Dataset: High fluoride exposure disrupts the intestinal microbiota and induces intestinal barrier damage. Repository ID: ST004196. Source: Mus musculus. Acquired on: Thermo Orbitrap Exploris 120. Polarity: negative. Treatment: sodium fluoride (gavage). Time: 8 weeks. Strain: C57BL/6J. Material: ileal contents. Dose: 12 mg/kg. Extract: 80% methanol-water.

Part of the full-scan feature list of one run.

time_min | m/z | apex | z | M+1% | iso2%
6.44 | 297.2429 | 7.0e5 | 1 | 30 | -
6.44 | 610.5404 | 6.6e5 | 1 | 32 | -
6.44 | 555.4409 | 6.2e5 | 1 | 47 | -
6.44 | 165.0189 | 5.5e5 | - | - | -
6.44 | 207.8363 | 5.2e5 | - | - | -
6.44 | 277.2168 | 4.3e5 | - | - | -
6.44 | 558.4646 | 4.3e5 | - | - | -
6.44 | 468.2849 | 4.2e5 | - | - | -
6.44 | 568.4934 | 3.6e5 | 1 | 31 | -
6.44 | 376.2848 | 3.6e5 | 1 | 31 | -
6.44 | 277.7696 | 3.6e5 | - | - | -
6.44 | 471.2773 | 3.5e5 | - | - | -
6.44 | 648.4960 | 3.4e5 | 1 | 48 | -
6.44 | 638.3633 | 9.0e5 | 1 | 46 | 18
6.44 | 205.8393 | 4.5e5 | - | - | -
6.44 | 451.2723 | 3.9e5 | 1 | 44 | -
6.44 | 626.5355 | 3.9e5 | 1 | 64 | -
6.44 | 100.9064 | 3.7e5 | - | - | -
6.45 | 862.6602 | 8.8e5 | - | - | -
6.45 | 102.9377 | 7.5e5 | - | - | -
6.45 | 406.1442 | 3.4e5 | 1 | 42 | -
6.45 | 334.2511 | 8.8e5 | 1 | 21 | 30
6.46 | 446.2492 | 2.5e6 | 1 | 24 | 37
6.46 | 473.2671 | 1.0e6 | 1 | 29 | -
6.46 | 528.2079 | 5.3e5 | 1 | 47 | -
6.46 | 497.2745 | 4.5e5 | 1 | 42 | -
6.46 | 478.2598 | 4.3e5 | 1 | 21 | -
6.46 | 508.2029 | 4.2e5 | - | - | -
6.46 | 571.1142 | 8.0e5 | 1 | 25 | 88
6.46 | 546.1741 | 7.8e5 | 1 | 27 | 36
6.47 | 351.2018 | 1.6e6 | 1 | 27 | 8
6.47 | 144.9172 | 5.0e5 | - | - | -
6.47 | 353.1731 | 4.9e5 | 1 | 15 | 32
6.47 | 317.1966 | 3.8e5 | - | - | -
6.49 | 847.6659 | 5.1e5 | 1 | 54 | 26
6.49 | 339.2142 | 7.2e5 | 1 | 23 | -
6.50 | 371.1521 | 2.6e6 | 1 | 27 | -
6.50 | 623.4153 | 2.0e6 | 1 | 40 | 10
6.50 | 502.2256 | 1.9e6 | 1 | 30 | 9
6.50 | 438.2773 | 9.4e5 | 1 | 28 | 35
6.50 | 374.2458 | 5.5e5 | - | - | -
6.50 | 116.9320 | 5.0e5 | - | - | -
6.50 | 514.1103 | 3.9e5 | - | - | -
6.51 | 453.1940 | 2.5e6 | 1 | 30 | 7
6.51 | 438.1943 | 1.5e6 | 1 | 34 | 9
6.51 | 553.1194 | 6.4e5 | 1 | 40 | -
6.51 | 100.9290 | 7.1e5 | - | - | -
6.51 | 516.1074 | 3.4e5 | 1 | 31 | 34
6.52 | 510.2770 | 1.6e6 | 1 | 32 | 27
6.52 | 473.3262 | 8.1e5 | 1 | 27 | -
6.52 | 459.2197 | 5.8e5 | 1 | 38 | -
6.52 | 537.2960 | 4.2e5 | 1 | 32 | -
6.52 | 542.2882 | 3.5e5 | 1 | 42 | -
6.53 | 400.2848 | 1.8e6 | 1 | 27 | -
6.54 | 500.2099 | 7.6e5 | 1 | 46 | -
6.55 | 475.1626 | 5.8e5 | 1 | 24 | 42
6.55 | 441.2963 | 4.3e5 | - | - | -
6.55 | 326.2692 | 3.5e5 | - | - | -
6.55 | 414.2770 | 2.7e6 | 1 | 23 | 28
6.55 | 488.0736 | 2.1e6 | 1 | 23 | 96
6.55 | 327.1262 | 2.1e6 | 1 | 26 | -
6.55 | 102.9376 | 8.8e5 | - | - | -
6.55 | 492.0673 | 6.5e5 | - | - | -
6.55 | 903.6696 | 5.1e5 | 1 | 61 | -
6.55 | 446.2879 | 3.7e5 | - | - | -
6.56 | 425.1627 | 2.3e6 | 1 | 23 | -
6.56 | 661.4673 | 1.7e6 | 1 | 47 | -
6.56 | 100.9290 | 1.0e6 | - | - | -
6.56 | 467.2822 | 9.5e5 | - | - | -
6.56 | 363.2087 | 7.3e5 | 1 | 18 | 28
6.56 | 738.3946 | 6.0e5 | 1 | 66 | -
6.56 | 476.2318 | 4.1e5 | - | - | -
6.56 | 540.2412 | 2.9e6 | 1 | 35 | 10
6.56 | 446.1312 | 1.2e6 | 1 | 44 | 34
6.56 | 476.2937 | 1.1e6 | 1 | 38 | 44
6.56 | 466.3290 | 8.3e5 | - | - | -
6.56 | 655.4718 | 5.7e5 | 1 | 43 | -
6.56 | 757.3968 | 5.5e5 | 1 | 42 | 45
6.56 | 588.4657 | 5.1e5 | - | - | -
6.56 | 395.2195 | 4.7e5 | 1 | 33 | -
6.56 | 514.1656 | 4.2e5 | - | - | -
6.57 | 100.9297 | 8.0e5 | - | - | -
6.57 | 100.9069 | 3.5e5 | - | - | -
6.58 | 366.3004 | 6.2e5 | 1 | 21 | -
6.59 | 360.2665 | 1.3e6 | 1 | 28 | 29
6.59 | 403.1570 | 4.8e5 | 1 | 26 | -
6.60 | 153.8682 | 1.1e6 | - | - | -
6.60 | 155.8653 | 7.9e5 | - | - | -
6.60 | 370.2953 | 5.7e5 | 1 | 34 | -
6.61 | 518.2878 | 5.6e5 | 1 | 35 | -
6.61 | 513.2958 | 4.1e5 | - | - | -
6.61 | 486.2767 | 1.2e6 | 1 | 32 | 31
6.61 | 611.1416 | 4.7e5 | 1 | 41 | 96
6.62 | 436.2882 | 5.2e5 | 1 | 45 | -
6.63 | 297.2429 | 5.9e5 | 1 | 20 | -
6.64 | 750.5294 | 5.4e5 | 1 | 52 | -
6.64 | 236.8166 | 4.8e5 | - | - | -
6.64 | 832.4865 | 4.2e5 | 1 | 50 | -
6.64 | 339.2319 | 2.6e6 | 1 | 23 | -
6.64 | 579.3893 | 4.4e5 | 1 | 49 | -
6.64 | 383.1885 | 5.3e5 | - | - | -
6.65 | 201.8586 | 6.2e5 | - | - | -
6.65 | 352.2845 | 9.9e5 | 1 | 26 | -
6.65 | 476.3144 | 4.3e5 | 1 | 38 | -
6.66 | 587.1418 | 1.1e6 | 1 | 27 | 86
6.66 | 591.1357 | 3.4e5 | - | - | -
6.67 | 489.2961 | 1.8e6 | 1 | 26 | -
6.67 | 545.1994 | 8.1e5 | 1 | 35 | 42
6.67 | 566.2169 | 4.6e5 | 1 | 46 | -
6.67 | 918.6482 | 3.5e5 | 1 | 67 | -
6.67 | 875.5911 | 3.4e5 | 1 | 71 | -
6.67 | 494.2876 | 2.5e6 | 1 | 29 | -
6.67 | 516.2413 | 1.9e6 | 1 | 46 | 9
6.67 | 452.2926 | 1.3e6 | 1 | 25 | 32
6.67 | 892.6111 | 7.2e5 | 1 | 70 | -
6.67 | 562.2026 | 5.4e5 | - | - | -
6.67 | 452.2099 | 5.2e5 | - | - | -
6.68 | 524.2311 | 1.9e6 | 1 | 30 | -
6.68 | 843.6239 | 9.8e5 | 1 | 69 | -
6.68 | 544.2360 | 7.8e5 | 1 | 49 | -
6.68 | 754.5979 | 6.3e5 | 1 | 51 | -
6.68 | 441.3112 | 5.3e5 | - | - | -
6.68 | 100.9594 | 4.4e5 | - | - | -
6.68 | 534.2520 | 4.3e5 | - | - | -
6.68 | 613.2338 | 3.3e5 | 1 | 42 | -
6.68 | 353.1415 | 2.5e6 | 1 | 25 | -
6.68 | 690.3942 | 7.9e5 | - | - | -
6.68 | 467.0738 | 5.0e5 | - | - | -
6.68 | 429.3095 | 4.5e5 | - | - | -
6.68 | 363.2659 | 4.1e5 | - | - | -
6.68 | 830.4655 | 3.5e5 | 1 | 57 | -
6.69 | 464.0735 | 2.2e6 | 1 | 22 | 90
6.69 | 422.1311 | 2.1e6 | 1 | 31 | 31
6.69 | 616.2052 | 9.4e5 | 1 | 58 | 77
6.69 | 692.4555 | 4.8e5 | 1 | 47 | -
6.69 | 427.3783 | 4.2e5 | - | - | -
6.69 | 614.3552 | 3.4e5 | - | - | -
6.69 | 303.2322 | 3.0e6 | 1 | 21 | -
6.69 | 760.5565 | 2.3e6 | 1 | 47 | 16
6.69 | 132.8999 | 2.1e6 | - | - | -
6.69 | 427.2149 | 1.7e6 | 1 | 31 | -
6.69 | 100.9288 | 1.1e6 | - | - | -
6.69 | 165.0189 | 8.2e5 | - | - | -
6.69 | 467.2814 | 6.6e5 | 1 | 31 | -
6.69 | 691.3969 | 6.1e5 | - | - | -
6.69 | 709.3964 | 6.0e5 | - | - | -
6.69 | 100.9262 | 4.2e5 | - | - | -
6.69 | 138.8898 | 3.9e5 | - | - | -
6.70 | 468.0674 | 6.9e5 | - | - | -
6.70 | 497.2928 | 6.7e5 | - | - | -
6.70 | 100.9601 | 4.4e5 | - | - | -
6.70 | 451.1626 | 7.7e5 | 1 | 27 | 48
6.71 | 428.2924 | 3.0e6 | 1 | 29 | 32
6.71 | 429.1940 | 1.1e6 | 1 | 32 | -
6.71 | 510.2519 | 6.7e5 | 1 | 40 | -
6.72 | 455.3119 | 9.7e5 | 1 | 23 | -
6.72 | 785.6398 | 4.2e5 | - | - | -
6.72 | 553.1576 | 4.6e5 | 1 | 35 | 93
6.72 | 460.3033 | 4.6e5 | 1 | 32 | -
6.73 | 404.3159 | 7.8e5 | 1 | 22 | -
6.73 | 585.3423 | 8.1e5 | 1 | 44 | -
6.74 | 850.4972 | 4.7e5 | 1 | 77 | -
6.75 | 100.9288 | 1.1e6 | - | - | -
6.75 | 554.3363 | 6.6e5 | - | - | -
6.75 | 244.8481 | 5.3e5 | - | - | -
6.76 | 768.5384 | 8.3e5 | - | - | -
6.76 | 591.2658 | 5.0e5 | 1 | 53 | 23
6.76 | 448.0987 | 5.3e5 | - | - | -
6.76 | 390.9169 | 3.7e5 | - | - | -
6.77 | 609.3916 | 4.9e5 | - | - | -
6.77 | 215.0324 | 4.4e5 | - | - | -
6.77 | 690.5795 | 4.3e5 | - | - | -
6.77 | 100.9405 | 3.6e5 | - | - | -
6.77 | 555.3380 | 3.5e5 | - | - | -
6.77 | 207.8364 | 3.4e5 | - | - | -
6.77 | 402.1624 | 2.0e6 | - | - | -
6.77 | 444.1049 | 1.9e6 | 1 | 21 | 83
6.77 | 616.2050 | 1.5e6 | 1 | 35 | 62
6.77 | 604.5067 | 1.4e6 | 1 | 48 | 41
6.77 | 686.4655 | 1.1e6 | 1 | 48 | -
6.77 | 672.4503 | 1.0e6 | 1 | 41 | -
6.77 | 590.4922 | 8.8e5 | 1 | 45 | -
6.77 | 572.4800 | 7.6e5 | 1 | 49 | -
6.77 | 443.2411 | 5.0e5 | - | - | -
6.77 | 655.4421 | 4.0e5 | - | - | -
6.77 | 769.5422 | 4.0e5 | 1 | 59 | -
6.77 | 453.2682 | 4.0e5 | - | - | -
6.77 | 427.2147 | 3.9e5 | - | - | -
6.77 | 499.2720 | 3.6e5 | - | - | -
6.78 | 427.1576 | 7.8e5 | - | - | -
6.78 | 576.2026 | 7.7e5 | - | - | -
6.78 | 453.2292 | 5.4e5 | 1 | 32 | -
6.78 | 559.2573 | 5.0e5 | - | - | -
6.78 | 650.4570 | 1.2e6 | 1 | 60 | -
6.78 | 633.4359 | 1.1e6 | 1 | 51 | -
6.78 | 386.2722 | 9.9e5 | 1 | 32 | -
6.78 | 407.2644 | 5.9e5 | - | - | -
6.78 | 609.2762 | 5.0e5 | - | - | -
6.78 | 861.6860 | 3.8e5 | - | - | -
6.78 | 589.4455 | 3.6e5 | - | - | -
6.78 | 539.3024 | 3.5e5 | - | - | -
6.79 | 187.0469 | 1.3e6 | - | - | -
6.79 | 95.7980 | 4.5e5 | - | - | -
6.79 | 846.5545 | 4.0e5 | - | - | -
6.79 | 451.3034 | 3.9e5 | - | - | -
6.79 | 876.6760 | 3.6e5 | 1 | 73 | -
6.79 | 610.2787 | 3.6e5 | - | - | -
6.79 | 433.2628 | 3.5e5 | - | - | -
6.79 | 459.3316 | 2.6e6 | 1 | 28 | -
6.79 | 329.2480 | 1.2e6 | - | - | -
6.79 | 573.4514 | 1.2e6 | - | - | -
6.79 | 715.5095 | 6.2e5 | - | - | -
6.79 | 630.5081 | 5.0e5 | - | - | -
6.80 | 591.4622 | 2.1e6 | 1 | 43 | -
6.80 | 354.3086 | 1.9e6 | - | - | -
6.80 | 145.9265 | 1.8e6 | - | - | -
6.80 | 467.3271 | 1.6e6 | 1 | 37 | -
6.80 | 485.3264 | 9.5e5 | 1 | 34 | -
6.80 | 886.6608 | 8.6e5 | 1 | 64 | -
6.80 | 554.4780 | 7.4e5 | - | - | -
6.80 | 610.5391 | 7.4e5 | - | - | -
6.80 | 507.3118 | 5.7e5 | - | - | -
6.80 | 441.3852 | 5.2e5 | - | - | -
6.80 | 595.3852 | 4.3e5 | - | - | -
6.80 | 325.2167 | 3.8e5 | - | - | -
6.80 | 327.0227 | 3.6e5 | - | - | -
6.80 | 384.3552 | 1.4e6 | - | - | -
6.80 | 271.2272 | 1.3e6 | - | - | -
6.80 | 589.4707 | 1.2e6 | - | - | -
6.80 | 446.3283 | 1.1e6 | 1 | 39 | -
6.80 | 232.9315 | 9.6e5 | - | - | -
6.80 | 116.9326 | 9.1e5 | - | - | -
6.80 | 378.3008 | 9.1e5 | - | - | -
6.80 | 462.3038 | 8.3e5 | - | - | -
6.80 | 437.3625 | 5.7e5 | - | - | -
6.80 | 507.2724 | 5.7e5 | - | - | -
6.80 | 539.3200 | 5.0e5 | - | - | -
6.80 | 860.6823 | 4.8e5 | - | - | -
6.80 | 523.3269 | 4.7e5 | - | - | -
6.80 | 463.3064 | 4.6e5 | - | - | -
6.80 | 495.2737 | 4.3e5 | - | - | -
6.80 | 569.2619 | 4.1e5 | - | - | -
6.80 | 451.3787 | 4.0e5 | - | - | -
6.80 | 540.1466 | 3.9e5 | - | - | -
6.80 | 577.2053 | 3.7e5 | - | - | -
6.80 | 515.2862 | 3.7e5 | - | - | -
6.80 | 576.4540 | 3.6e5 | - | - | -
6.80 | 479.3188 | 2.9e6 | 1 | 27 | -
6.80 | 329.2690 | 1.4e6 | - | - | -
6.80 | 653.5105 | 1.3e6 | - | - | -
6.80 | 102.9376 | 1.2e6 | - | - | -
6.80 | 327.2322 | 1.0e6 | - | - | -
6.80 | 450.3003 | 1.0e6 | - | - | -
6.80 | 494.3397 | 8.9e5 | - | - | -
6.80 | 555.4408 | 7.8e5 | 1 | 49 | -
6.80 | 740.5201 | 7.2e5 | - | - | -
6.80 | 433.2350 | 6.5e5 | - | - | -
6.80 | 690.5062 | 5.6e5 | - | - | -
6.80 | 181.0714 | 5.3e5 | - | - | -
6.80 | 509.2885 | 5.3e5 | - | - | -
6.80 | 415.3038 | 5.1e5 | - | - | -
6.80 | 208.0723 | 5.0e5 | - | - | -
6.80 | 648.5197 | 4.8e5 | - | - | -
6.80 | 134.9216 | 4.6e5 | - | - | -
6.80 | 316.7780 | 4.3e5 | - | - | -
6.80 | 402.2309 | 4.3e5 | - | - | -
6.80 | 391.2245 | 3.7e5 | - | - | -
6.80 | 349.0014 | 3.7e5 | - | - | -
6.81 | 113.9260 | 2.6e6 | - | - | -
6.81 | 888.6756 | 2.1e6 | 1 | 56 | -
6.81 | 165.0189 | 2.0e6 | - | - | -
6.81 | 865.5006 | 1.6e6 | 1 | 54 | -
6.81 | 628.5511 | 1.5e6 | 1 | 34 | -
6.81 | 218.8519 | 1.5e6 | - | - | -
6.81 | 230.0526 | 1.4e6 | - | - | -
6.81 | 325.2375 | 1.4e6 | - | - | -
6.81 | 490.3559 | 1.3e6 | 1 | 43 | -
6.81 | 303.2322 | 1.1e6 | - | - | -
6.81 | 491.3203 | 9.5e5 | - | - | -
6.81 | 267.1431 | 9.3e5 | - | - | -
6.81 | 566.4778 | 9.2e5 | - | - | -
6.81 | 602.4805 | 9.2e5 | - | - | -
6.81 | 630.4762 | 8.5e5 | - | - | -
6.81 | 437.2663 | 8.2e5 | - | - | -
6.81 | 413.3626 | 8.0e5 | - | - | -
6.81 | 321.2193 | 7.8e5 | - | - | -
6.81 | 616.4938 | 7.4e5 | - | - | -
6.81 | 862.6607 | 7.1e5 | 1 | 75 | -
6.81 | 603.4483 | 6.7e5 | - | - | -
6.81 | 642.3944 | 6.2e5 | - | - | -
6.81 | 552.4626 | 5.2e5 | - | - | -
6.81 | 481.2573 | 4.4e5 | - | - | -
6.81 | 475.2456 | 4.1e5 | - | - | -
6.81 | 560.4342 | 3.9e5 | - | - | -
6.81 | 417.3200 | 3.6e5 | - | - | -
6.81 | 819.5156 | 3.6e5 | - | - | -
6.81 | 194.9054 | 2.8e6 | - | - | -
6.81 | 563.5037 | 2.6e6 | 1 | 41 | -
6.81 | 214.8589 | 2.2e6 | - | - | -
6.81 | 479.0822 | 2.2e6 | 1 | 40 | -
6.81 | 728.6392 | 2.0e6 | - | - | -
6.81 | 483.1137 | 1.8e6 | 1 | 33 | -
6.81 | 559.4720 | 1.7e6 | 1 | 40 | -
6.81 | 557.4567 | 1.6e6 | - | - | -
6.81 | 835.6330 | 1.5e6 | - | - | -
6.81 | 427.3784 | 1.5e6 | - | - | -
6.81 | 466.1654 | 1.4e6 | 1 | 40 | -
6.81 | 483.2739 | 1.3e6 | - | - | -
6.81 | 409.2350 | 1.3e6 | 1 | 24 | -
6.81 | 463.2878 | 1.3e6 | 1 | 34 | -
6.81 | 187.9414 | 1.1e6 | - | - | -
6.81 | 477.3034 | 1.0e6 | - | - | -
6.81 | 646.4258 | 9.7e5 | - | - | -
6.81 | 724.6079 | 9.4e5 | 1 | 53 | -
6.81 | 674.4990 | 8.9e5 | 1 | 53 | -
6.81 | 672.5769 | 7.1e5 | - | - | -
6.81 | 847.6695 | 6.9e5 | - | - | -
6.81 | 440.0736 | 6.5e5 | - | - | -
6.81 | 714.6237 | 6.3e5 | - | - | -
6.81 | 419.2560 | 5.7e5 | - | - | -
6.81 | 727.6270 | 5.3e5 | - | - | -
6.81 | 194.0567 | 4.9e5 | - | - | -
6.81 | 94.7901 | 4.1e5 | - | - | -
6.82 | 440.3817 | 2.3e6 | - | - | -
6.82 | 608.5249 | 2.1e6 | - | - | -
6.82 | 567.5347 | 1.6e6 | 1 | 42 | -
6.82 | 398.1312 | 1.5e6 | 1 | 26 | 28
6.82 | 415.2245 | 1.5e6 | - | - | -
6.82 | 485.2823 | 1.5e6 | - | - | -
6.82 | 414.3000 | 1.4e6 | - | - | -
6.82 | 890.6899 | 1.3e6 | - | - | -
6.82 | 539.1438 | 1.3e6 | - | - | -
6.82 | 701.6117 | 1.1e6 | - | - | -
6.82 | 497.2912 | 1.1e6 | - | - | -
6.82 | 84.9385 | 8.5e5 | - | - | -
6.82 | 417.2128 | 8.4e5 | - | - | -
6.82 | 511.3060 | 7.1e5 | - | - | -
6.82 | 509.3294 | 6.1e5 | - | - | -
6.82 | 626.5351 | 5.8e5 | - | - | -
6.82 | 655.1968 | 5.6e5 | - | - | -
6.82 | 739.5091 | 4.8e5 | - | - | -
6.82 | 512.2677 | 4.5e5 | - | - | -
6.82 | 461.3109 | 4.3e5 | - | - | -
6.82 | 747.5171 | 4.1e5 | - | - | -
6.82 | 682.5979 | 4.0e5 | - | - | -
6.82 | 716.5218 | 3.8e5 | - | - | -
6.82 | 297.1524 | 1.3e6 | - | - | -
6.82 | 514.2837 | 1.1e6 | - | - | -
6.82 | 714.5063 | 9.6e5 | - | - | -
6.82 | 311.2010 | 8.8e5 | - | - | -
6.82 | 144.0412 | 8.3e5 | - | - | -
6.82 | 618.4776 | 7.6e5 | - | - | -
6.82 | 817.5011 | 6.2e5 | - | - | -
6.82 | 442.0705 | 6.1e5 | - | - | -
6.82 | 867.5066 | 5.4e5 | - | - | -
6.82 | 521.4926 | 4.7e5 | - | - | -
6.82 | 293.1757 | 4.4e5 | - | - | -
6.82 | 506.4289 | 4.2e5 | - | - | -
6.82 | 313.2381 | 4.1e5 | - | - | -
6.82 | 505.2561 | 4.1e5 | - | - | -
6.82 | 461.2727 | 4.0e5 | - | - | -
6.82 | 229.9368 | 4.0e5 | - | - | -
6.82 | 753.4352 | 3.6e5 | - | - | -
6.82 | 523.3042 | 3.5e5 | - | - | -
6.83 | 602.4449 | 1.9e6 | - | - | -
6.83 | 100.9288 | 1.6e6 | - | - | -
6.83 | 591.4107 | 9.5e5 | - | - | -
6.83 | 710.6289 | 9.4e5 | - | - | -
6.83 | 383.2140 | 9.3e5 | 1 | 37 | -
6.83 | 729.6431 | 9.2e5 | - | - | -
6.83 | 459.2776 | 8.6e5 | - | - | -
6.83 | 684.6137 | 8.0e5 | 1 | 47 | -
6.83 | 487.3263 | 7.3e5 | - | - | -
6.83 | 558.4600 | 7.0e5 | - | - | -
6.83 | 549.5247 | 4.9e5 | - | - | -
6.83 | 687.5546 | 3.9e5 | - | - | -
6.83 | 622.5040 | 3.9e5 | - | - | -
6.83 | 479.2775 | 2.4e6 | 1 | 24 | -
6.83 | 700.6079 | 2.3e6 | - | - | -
6.83 | 473.2819 | 1.6e6 | - | - | -
6.83 | 425.3625 | 1.4e6 | 1 | 33 | -
6.83 | 605.4566 | 9.2e5 | 1 | 49 | -
6.83 | 416.3160 | 8.0e5 | - | - | -
6.83 | 505.4250 | 7.4e5 | - | - | -
6.83 | 474.3611 | 6.9e5 | - | - | -
6.83 | 192.9284 | 6.5e5 | - | - | -
6.83 | 195.9054 | 6.1e5 | - | - | -
6.83 | 525.3244 | 6.1e5 | - | - | -
6.83 | 493.2968 | 5.1e5 | - | - | -
6.83 | 631.4801 | 4.9e5 | - | - | -
6.83 | 698.5916 | 4.7e5 | - | - | -
6.83 | 715.6260 | 4.5e5 | - | - | -
6.83 | 715.5863 | 4.0e5 | - | - | -
6.83 | 264.9439 | 3.9e5 | - | - | -
6.84 | 654.5097 | 2.2e6 | 1 | 39 | -
6.84 | 470.1965 | 1.8e6 | 1 | 32 | -
6.84 | 395.3156 | 1.5e6 | - | - | -
6.84 | 381.3364 | 1.3e6 | - | - | -
6.84 | 549.3422 | 1.2e6 | 1 | 29 | -
6.84 | 401.2896 | 1.2e6 | - | - | -
